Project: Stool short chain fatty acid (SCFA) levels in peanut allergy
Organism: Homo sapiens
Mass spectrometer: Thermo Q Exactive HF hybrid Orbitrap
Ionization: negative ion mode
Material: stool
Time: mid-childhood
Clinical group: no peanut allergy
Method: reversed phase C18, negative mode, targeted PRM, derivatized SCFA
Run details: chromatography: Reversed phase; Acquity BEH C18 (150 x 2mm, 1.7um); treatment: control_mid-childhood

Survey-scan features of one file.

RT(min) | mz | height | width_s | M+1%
8.46 | 201.113 | 1.3e4 | 12 | -
8.46 | 435.972 | 8.1e3 | 2 | -
8.46 | 424.819 | 7.1e3 | 20 | -
8.46 | 295.041 | 6.4e3 | 1 | -
8.46 | 396.990 | 5.6e3 | 2 | -
8.46 | 368.087 | 1.8e4 | 3 | -
8.46 | 414.092 | 1.1e4 | 3 | -
8.46 | 418.035 | 1.1e4 | 3 | -
8.46 | 433.974 | 6.6e3 | 1 | -
8.46 | 382.999 | 6.3e3 | 3 | -
8.46 | 342.008 | 6.1e3 | 2 | -
8.47 | 227.011 | 8.0e3 | 17 | -
8.47 | 343.022 | 8.0e3 | 42 | -
8.47 | 155.931 | 7.0e3 | 2 | -
8.47 | 155.012 | 5.6e3 | 9 | -
8.47 | 157.050 | 6.8e3 | 3 | -
8.47 | 288.937 | 6.4e3 | 2 | -
8.47 | 182.977 | 6.0e3 | 2 | -
8.47 | 314.851 | 5.7e3 | 2 | -
8.48 | 164.928 | 1.1e4 | 4 | -
8.48 | 203.844 | 1.1e4 | 49 | -
8.48 | 231.009 | 9.0e3 | 12 | -
8.48 | 325.901 | 7.9e3 | 9 | -
8.48 | 251.822 | 5.9e3 | 3 | -
8.48 | 291.884 | 5.5e3 | 6 | -
8.48 | 225.915 | 7.0e3 | 6 | -
8.48 | 429.860 | 6.6e3 | 7 | -
8.48 | 200.919 | 6.5e3 | 9 | -
8.49 | 170.987 | 9.4e3 | 4 | -
8.49 | 433.872 | 8.2e3 | 40 | -
8.49 | 164.996 | 8.1e3 | 19 | -
8.49 | 151.039 | 7.2e3 | 11 | -
8.49 | 320.982 | 6.4e3 | 13 | -
8.49 | 242.875 | 6.1e3 | 6 | -
8.49 | 318.875 | 6.1e3 | 4 | -
8.49 | 185.027 | 6.0e3 | 1 | -
8.50 | 283.058 | 6.1e3 | 3 | -
8.50 | 250.145 | 9.0e3 | 56 | -
8.50 | 214.048 | 5.6e3 | 2 | -
8.51 | 352.872 | 7.6e3 | 16 | -
8.51 | 228.908 | 6.8e3 | 18 | -
8.51 | 294.110 | 6.5e3 | 2 | -
8.51 | 222.911 | 5.6e3 | 3 | -
8.51 | 197.003 | 5.5e3 | 3 | -
8.51 | 168.835 | 1.2e4 | 59 | -
8.51 | 168.029 | 5.8e3 | 3 | -
8.51 | 168.991 | 5.5e3 | 1 | -
8.52 | 237.015 | 7.9e3 | 12 | -
8.52 | 295.882 | 5.7e3 | 3 | -
8.52 | 184.895 | 6.7e3 | 11 | -
8.52 | 153.016 | 6.4e3 | 2 | -
8.53 | 267.006 | 7.5e3 | 3 | -
8.53 | 265.108 | 7.4e3 | 9 | -
8.53 | 249.016 | 6.5e3 | 6 | -
8.53 | 273.000 | 6.4e3 | 2 | -
8.53 | 229.901 | 5.8e3 | 3 | -
8.53 | 170.986 | 1.2e4 | 3 | -
8.53 | 159.981 | 9.3e3 | 47 | -
8.53 | 181.011 | 6.1e3 | 6 | -
8.53 | 436.877 | 5.6e3 | 5 | -
8.54 | 355.862 | 5.8e3 | 3 | -
8.54 | 180.991 | 5.7e3 | 4 | -
8.54 | 173.828 | 2.2e4 | 58 | -
8.54 | 343.003 | 5.7e3 | 4 | -
8.55 | 260.004 | 6.5e3 | 6 | -
8.55 | 186.982 | 6.0e3 | 4 | -
8.55 | 251.822 | 5.7e3 | 4 | -
8.55 | 272.997 | 5.4e3 | 5 | -
8.55 | 160.935 | 1.6e4 | 60 | -
8.55 | 470.143 | 6.2e3 | 2 | -
8.56 | 333.038 | 7.8e3 | 20 | -
8.56 | 365.008 | 7.8e3 | 2 | -
8.56 | 161.893 | 8.5e3 | 30 | -
8.56 | 201.054 | 7.1e3 | 21 | -
8.56 | 213.113 | 6.7e3 | 4 | -
8.56 | 325.012 | 6.4e3 | 2 | -
8.56 | 295.041 | 6.3e3 | 4 | -
8.56 | 164.928 | 1.0e4 | 4 | -
8.56 | 269.002 | 5.7e3 | 2 | -
8.56 | 219.005 | 5.7e3 | 3 | -
8.56 | 202.918 | 5.4e3 | 4 | -
8.57 | 218.988 | 1.7e4 | 4 | -
8.57 | 170.987 | 1.0e4 | 6 | -
8.57 | 162.999 | 6.3e3 | 2 | -
8.57 | 397.014 | 6.2e3 | 6 | -
8.57 | 191.019 | 6.0e3 | 2 | -
8.58 | 199.804 | 1.5e4 | 61 | -
8.58 | 324.859 | 8.2e3 | 34 | -
8.58 | 345.018 | 7.6e3 | 9 | -
8.58 | 305.918 | 7.3e3 | 9 | -
8.58 | 183.007 | 7.1e3 | 4 | -
8.58 | 356.023 | 6.1e3 | 3 | -
8.58 | 186.929 | 5.8e3 | 2 | -
8.58 | 195.005 | 5.5e3 | 3 | -
8.58 | 150.946 | 8.3e3 | 27 | -
8.59 | 259.856 | 7.9e3 | 29 | -
8.59 | 222.911 | 7.1e3 | 2 | -
8.59 | 314.851 | 6.3e3 | 4 | -
8.59 | 273.000 | 5.8e3 | 2 | -
8.59 | 153.016 | 5.5e3 | 4 | -
8.59 | 274.020 | 5.4e3 | 2 | -
8.60 | 186.887 | 7.4e3 | 16 | -
8.60 | 214.048 | 6.5e3 | 2 | -
8.60 | 349.029 | 6.9e3 | 7 | -
8.60 | 377.044 | 6.6e3 | 10 | -
8.60 | 382.999 | 6.1e3 | 6 | -
8.60 | 433.281 | 6.8e3 | 1 | -
8.60 | 409.014 | 6.6e3 | 10 | -
8.60 | 405.001 | 5.8e3 | 2 | -
8.61 | 172.829 | 9.5e3 | 58 | -
8.61 | 346.997 | 7.6e3 | 23 | -
8.61 | 333.898 | 7.3e3 | 12 | -
8.61 | 201.054 | 7.1e3 | 2 | -
8.61 | 168.029 | 5.9e3 | 4 | -
8.61 | 218.988 | 1.8e4 | 7 | -
8.61 | 175.018 | 6.2e3 | 7 | -
8.62 | 375.029 | 5.8e3 | 2 | -
8.62 | 154.918 | 6.5e3 | 4 | -
8.62 | 229.901 | 6.2e3 | 5 | -
8.63 | 221.903 | 7.5e3 | 17 | -
8.63 | 380.237 | 7.4e3 | 10 | -
8.63 | 195.006 | 6.3e3 | 3 | -
8.63 | 229.010 | 2.4e4 | 46 | -
8.63 | 226.900 | 7.3e3 | 13 | -
8.63 | 233.024 | 7.1e3 | 8 | -
8.63 | 222.899 | 6.4e3 | 4 | -
8.63 | 221.842 | 6.2e3 | 5 | -
8.63 | 333.055 | 6.0e3 | 3 | -
8.63 | 217.029 | 7.7e3 | 17 | -
8.63 | 252.994 | 7.7e3 | 14 | -
8.63 | 227.031 | 6.5e3 | 9 | -
8.63 | 347.014 | 5.7e3 | 2 | -
8.64 | 403.022 | 6.2e3 | 7 | -
8.64 | 164.928 | 1.0e4 | 2 | -
8.64 | 192.890 | 6.0e3 | 6 | -
8.64 | 269.002 | 5.6e3 | 2 | -
8.64 | 350.992 | 5.5e3 | 3 | -
8.65 | 310.160 | 1.5e4 | 3 | -
8.65 | 166.926 | 1.1e4 | 58 | -
8.65 | 272.899 | 9.5e3 | 56 | -
8.65 | 200.919 | 7.1e3 | 5 | -
8.65 | 329.043 | 7.4e3 | 13 | -
8.65 | 488.829 | 6.1e3 | 1 | -
8.65 | 220.984 | 6.0e3 | 3 | -
8.66 | 355.004 | 8.6e3 | 42 | -
8.66 | 325.097 | 6.2e3 | 7 | -
8.67 | 314.874 | 7.5e3 | 9 | -
8.67 | 424.818 | 7.0e3 | 7 | -
8.67 | 225.915 | 5.6e3 | 4 | -
8.67 | 171.065 | 8.9e3 | 25 | -
8.67 | 260.980 | 7.2e3 | 3 | -
8.67 | 278.990 | 7.2e3 | 12 | -
8.67 | 339.909 | 6.9e3 | 16 | -
8.67 | 186.929 | 6.7e3 | 17 | -
8.68 | 411.010 | 8.4e3 | 24 | -
8.68 | 423.008 | 7.7e3 | 14 | -
8.68 | 227.967 | 7.0e3 | 2 | -
8.68 | 405.001 | 6.7e3 | 2 | -
8.68 | 477.038 | 6.3e3 | 3 | -
8.68 | 209.919 | 5.4e3 | 4 | -
8.68 | 377.044 | 5.5e3 | 5 | -
8.69 | 297.017 | 7.3e3 | 23 | -
8.69 | 255.010 | 5.5e3 | 2 | -
8.69 | 203.013 | 1.7e4 | 67 | -
8.69 | 153.016 | 7.4e3 | 6 | -
8.69 | 321.038 | 7.1e3 | 4 | -
8.69 | 164.996 | 7.1e3 | 7 | -
8.69 | 397.031 | 6.8e3 | 4 | -
8.69 | 231.008 | 5.6e3 | 3 | -
8.69 | 429.860 | 5.6e3 | 6 | -
8.70 | 202.997 | 6.5e3 | 3 | -
8.70 | 488.829 | 5.6e3 | 1 | -
8.70 | 235.990 | 2.0e4 | 16 | -
8.70 | 192.890 | 7.2e3 | 6 | -
8.70 | 170.986 | 1.1e4 | 3 | -
8.70 | 415.021 | 6.9e3 | 3 | -
8.70 | 150.946 | 6.8e3 | 2 | -
8.71 | 198.093 | 2.2e4 | 3 | -
8.71 | 188.933 | 6.6e3 | 11 | -
8.71 | 343.002 | 5.6e3 | 5 | -
8.71 | 201.054 | 5.5e3 | 3 | -
8.72 | 185.006 | 9.2e3 | 41 | -
8.72 | 403.879 | 7.7e3 | 7 | -
8.72 | 385.011 | 6.4e3 | 5 | -
8.72 | 242.875 | 6.4e3 | 3 | -
8.72 | 229.937 | 6.4e3 | 5 | -
8.72 | 189.888 | 6.0e3 | 11 | -
8.72 | 164.928 | 9.6e3 | 5 | -
8.72 | 207.025 | 7.7e3 | 12 | -
8.72 | 299.032 | 6.1e3 | 3 | -
8.72 | 355.862 | 5.5e3 | 3 | -
8.73 | 190.993 | 1.5e4 | 17 | -
8.73 | 249.015 | 6.4e3 | 5 | -
8.73 | 314.851 | 6.3e3 | 4 | -
8.73 | 433.012 | 6.0e3 | 4 | -
8.74 | 229.901 | 7.3e3 | 5 | -
8.74 | 260.980 | 6.4e3 | 3 | -
8.74 | 356.023 | 6.0e3 | 11 | -
8.75 | 170.987 | 1.3e4 | 2 | -
8.75 | 385.031 | 7.2e3 | 3 | -
8.75 | 382.999 | 6.3e3 | 1 | -
8.75 | 293.026 | 5.9e3 | 5 | -
8.75 | 424.818 | 7.2e3 | 7 | -
8.75 | 427.005 | 6.8e3 | 2 | -
8.75 | 200.919 | 6.6e3 | 3 | -
8.75 | 295.041 | 6.4e3 | 2 | -
8.75 | 214.048 | 5.7e3 | 4 | -
8.75 | 150.946 | 7.4e3 | 4 | -
8.75 | 327.992 | 6.5e3 | 3 | -
8.75 | 409.014 | 6.1e3 | 6 | -
8.75 | 409.051 | 5.7e3 | 2 | -
8.75 | 243.009 | 5.5e3 | 3 | -
8.76 | 234.158 | 6.9e3 | 3 | -
8.76 | 318.875 | 5.7e3 | 4 | -
8.76 | 305.007 | 2.4e4 | 40 | -
8.76 | 329.839 | 1.5e4 | 61 | -
8.76 | 249.015 | 6.5e3 | 4 | -
8.76 | 191.019 | 6.2e3 | 2 | -
8.76 | 161.893 | 5.9e3 | 7 | -
8.77 | 183.007 | 7.6e3 | 11 | -
8.77 | 217.029 | 7.5e3 | 14 | -
8.77 | 369.019 | 7.5e3 | 17 | -
8.77 | 488.829 | 6.9e3 | 9 | -
8.77 | 222.911 | 6.2e3 | 8 | -
8.77 | 215.129 | 7.0e3 | 3 | -
8.77 | 151.039 | 6.1e3 | 5 | -
8.77 | 190.947 | 5.8e3 | 2 | -
8.77 | 157.050 | 5.8e3 | 2 | -
8.77 | 218.963 | 5.5e3 | 4 | -
8.77 | 186.887 | 5.5e3 | 5 | -
8.78 | 333.054 | 7.0e3 | 8 | -
8.78 | 209.919 | 6.2e3 | 3 | -
8.78 | 235.851 | 5.4e3 | 2 | -
8.78 | 325.901 | 6.8e3 | 6 | -
8.78 | 225.915 | 6.6e3 | 2 | -
8.79 | 226.900 | 7.1e3 | 4 | -
8.79 | 333.898 | 6.4e3 | 2 | -
8.79 | 433.012 | 6.2e3 | 2 | -
8.79 | 221.903 | 5.8e3 | 2 | -
8.80 | 272.997 | 8.3e3 | 6 | -
8.80 | 397.030 | 7.1e3 | 3 | -
8.80 | 269.026 | 6.8e3 | 20 | -
8.80 | 252.994 | 6.1e3 | 2 | -
8.80 | 162.998 | 7.7e3 | 13 | -
8.80 | 260.980 | 6.9e3 | 4 | -
8.80 | 259.021 | 6.2e3 | 3 | -
8.80 | 217.009 | 6.2e3 | 4 | -
8.81 | 365.771 | 2.0e4 | 3 | -
8.81 | 278.990 | 7.4e3 | 7 | -
8.81 | 317.830 | 7.3e3 | 13 | -
8.81 | 234.158 | 7.3e3 | 10 | -
8.81 | 307.875 | 6.9e3 | 7 | -
8.81 | 361.776 | 2.3e4 | 3 | -
8.82 | 235.861 | 2.0e4 | 11 | -
8.82 | 306.982 | 1.9e4 | 8 | -
8.82 | 393.020 | 9.4e3 | 33 | -
8.82 | 207.878 | 6.8e3 | 32 | -
8.82 | 329.043 | 6.4e3 | 9 | -
8.82 | 201.113 | 6.2e3 | 3 | -
8.82 | 173.081 | 6.8e3 | 21 | -
8.82 | 227.967 | 6.7e3 | 5 | -
8.82 | 164.996 | 6.6e3 | 2 | -
8.82 | 253.108 | 6.2e3 | 3 | -
8.82 | 305.918 | 5.6e3 | 4 | -
8.82 | 233.024 | 5.4e3 | 2 | -
8.83 | 222.899 | 6.4e3 | 6 | -
8.83 | 222.911 | 6.2e3 | 2 | -
8.83 | 333.055 | 5.8e3 | 6 | -
8.83 | 339.909 | 6.8e3 | 8 | -
8.84 | 408.992 | 5.5e3 | 3 | -
8.84 | 275.906 | 7.3e3 | 12 | -
8.84 | 347.014 | 6.7e3 | 3 | -
8.84 | 418.997 | 5.8e3 | 3 | -
8.85 | 472.159 | 1.2e4 | 3 | -
8.85 | 245.004 | 7.6e3 | 3 | -
8.85 | 225.915 | 6.8e3 | 3 | -
8.85 | 195.005 | 6.6e3 | 9 | -
8.85 | 379.040 | 8.3e3 | 10 | -
8.85 | 369.947 | 7.6e3 | 2 | -
8.85 | 403.022 | 7.5e3 | 9 | -
8.85 | 154.918 | 5.4e3 | 2 | -
8.85 | 324.859 | 8.1e3 | 3 | -
8.85 | 184.895 | 6.9e3 | 14 | -
8.85 | 200.919 | 6.6e3 | 9 | -
8.85 | 333.898 | 6.3e3 | 3 | -
8.86 | 282.978 | 6.5e3 | 6 | -
8.86 | 396.891 | 1.0e4 | 58 | -
8.86 | 286.912 | 6.0e3 | 2 | -
8.87 | 330.899 | 1.1e4 | 54 | -
8.87 | 267.909 | 9.4e3 | 42 | -
8.87 | 229.901 | 7.4e3 | 6 | -
8.87 | 259.934 | 7.3e3 | 13 | -
8.87 | 249.964 | 7.2e3 | 19 | -
8.87 | 317.830 | 6.6e3 | 6 | -
8.87 | 309.015 | 5.8e3 | 3 | -
8.87 | 173.081 | 5.6e3 | 3 | -
8.88 | 208.072 | 5.6e3 | 3 | -
8.88 | 429.860 | 7.0e3 | 16 | -
8.88 | 217.009 | 6.7e3 | 3 | -
8.89 | 276.161 | 1.4e4 | 3 | -
8.89 | 183.006 | 7.7e3 | 9 | -
8.89 | 314.874 | 7.4e3 | 3 | -
8.89 | 192.890 | 6.5e3 | 14 | -
8.89 | 322.141 | 1.5e4 | 3 | -
8.89 | 343.906 | 7.1e3 | 5 | -
8.89 | 397.014 | 7.0e3 | 3 | -
8.89 | 343.003 | 6.6e3 | 2 | -
8.89 | 433.012 | 6.2e3 | 4 | -
8.90 | 277.011 | 1.2e4 | 33 | -
8.90 | 248.004 | 1.2e4 | 24 | -
8.90 | 311.016 | 8.5e3 | 43 | -
8.90 | 161.893 | 7.2e3 | 11 | -
8.90 | 263.890 | 5.9e3 | 4 | -
8.90 | 188.933 | 7.6e3 | 6 | -
8.90 | 495.029 | 5.7e3 | 2 | -
8.91 | 181.009 | 8.6e3 | 9 | -
8.91 | 221.842 | 5.5e3 | 3 | -
8.92 | 402.125 | 1.5e4 | 3 | -
8.92 | 243.947 | 9.7e3 | 55 | -
8.92 | 226.918 | 7.2e3 | 19 | -
8.92 | 253.108 | 6.8e3 | 7 | -
8.92 | 252.994 | 6.4e3 | 4 | -
8.92 | 185.027 | 5.5e3 | 2 | -
8.92 | 437.099 | 1.3e4 | 2 | -
8.92 | 174.997 | 1.0e4 | 23 | -
8.92 | 349.030 | 8.7e3 | 4 | -
8.92 | 307.875 | 7.4e3 | 9 | -
8.92 | 226.901 | 5.8e3 | 3 | -
8.92 | 235.863 | 1.9e4 | 7 | -
8.92 | 324.173 | 1.4e4 | 3 | -
8.92 | 189.888 | 7.1e3 | 10 | -
8.92 | 282.978 | 6.2e3 | 4 | -
8.92 | 488.829 | 5.8e3 | 2 | -
8.93 | 300.992 | 1.8e4 | 36 | -
8.93 | 369.019 | 7.9e3 | 8 | -
8.93 | 327.048 | 5.5e3 | 3 | -
8.93 | 186.998 | 7.5e3 | 12 | -
8.93 | 299.032 | 6.9e3 | 4 | -
8.93 | 158.892 | 6.8e3 | 19 | -
8.93 | 397.014 | 5.7e3 | 1 | -
8.94 | 322.977 | 1.2e4 | 24 | -
8.94 | 159.102 | 7.5e3 | 13 | -
8.94 | 380.999 | 6.4e3 | 11 | -
8.94 | 298.887 | 5.6e3 | 2 | -
8.94 | 197.075 | 7.1e3 | 3 | -
8.94 | 227.011 | 6.3e3 | 4 | -
8.95 | 312.973 | 1.2e4 | 8 | -
8.95 | 259.856 | 7.0e3 | 17 | -
8.95 | 150.946 | 6.9e3 | 4 | -
8.95 | 342.825 | 6.8e3 | 7 | -
8.95 | 214.048 | 6.3e3 | 3 | -
8.95 | 352.988 | 9.9e3 | 48 | -
8.95 | 339.909 | 7.6e3 | 3 | -
8.95 | 477.038 | 7.3e3 | 2 | -
8.95 | 361.050 | 6.5e3 | 2 | -
8.95 | 343.003 | 6.5e3 | 2 | -
8.95 | 377.008 | 5.7e3 | 2 | -
8.95 | 324.859 | 7.4e3 | 8 | -
8.95 | 362.941 | 6.5e3 | 5 | -
8.95 | 186.929 | 5.7e3 | 2 | -
8.96 | 237.111 | 1.3e4 | 4 | -
8.96 | 226.900 | 7.1e3 | 10 | -
8.96 | 284.981 | 6.2e3 | 4 | -
8.96 | 171.066 | 6.0e3 | 1 | -
8.96 | 235.003 | 7.2e3 | 14 | -
8.96 | 333.898 | 6.1e3 | 4 | -
8.96 | 220.984 | 5.8e3 | 1 | -
8.97 | 292.011 | 8.2e3 | 13 | -
8.97 | 251.822 | 6.4e3 | 4 | -
8.97 | 187.941 | 8.4e3 | 59 | -
8.97 | 333.938 | 6.6e3 | 4 | -
8.98 | 184.895 | 7.8e3 | 3 | -
8.98 | 188.933 | 6.7e3 | 2 | -
8.98 | 418.997 | 6.5e3 | 4 | -
8.98 | 300.992 | 1.3e4 | 2 | -
8.98 | 267.909 | 9.3e3 | 16 | -
8.98 | 153.016 | 7.3e3 | 4 | -
8.98 | 437.007 | 5.9e3 | 2 | -
8.99 | 347.014 | 8.9e3 | 14 | -
8.99 | 201.113 | 7.8e3 | 8 | -
8.99 | 209.919 | 6.4e3 | 2 | -
8.99 | 427.005 | 6.0e3 | 2 | -
8.99 | 164.996 | 5.8e3 | 6 | -
8.99 | 217.009 | 5.8e3 | 3 | -
8.99 | 183.007 | 6.2e3 | 6 | -
8.99 | 349.029 | 8.5e3 | 2 | -
8.99 | 195.005 | 7.1e3 | 8 | -
8.99 | 229.901 | 6.0e3 | 3 | -
9.00 | 268.076 | 1.0e4 | 3 | -
9.00 | 249.964 | 5.5e3 | 2 | -
9.00 | 170.987 | 1.9e4 | 20 | -
9.00 | 164.895 | 7.7e3 | 6 | -
9.00 | 343.906 | 7.3e3 | 9 | -
9.00 | 230.909 | 6.7e3 | 5 | -
9.00 | 214.048 | 5.7e3 | 1 | -
9.01 | 235.991 | 2.1e4 | 18 | -
9.01 | 369.019 | 7.6e3 | 3 | -
9.01 | 158.892 | 6.1e3 | 3 | -
9.01 | 207.025 | 5.9e3 | 6 | -
9.01 | 229.937 | 5.8e3 | 3 | -
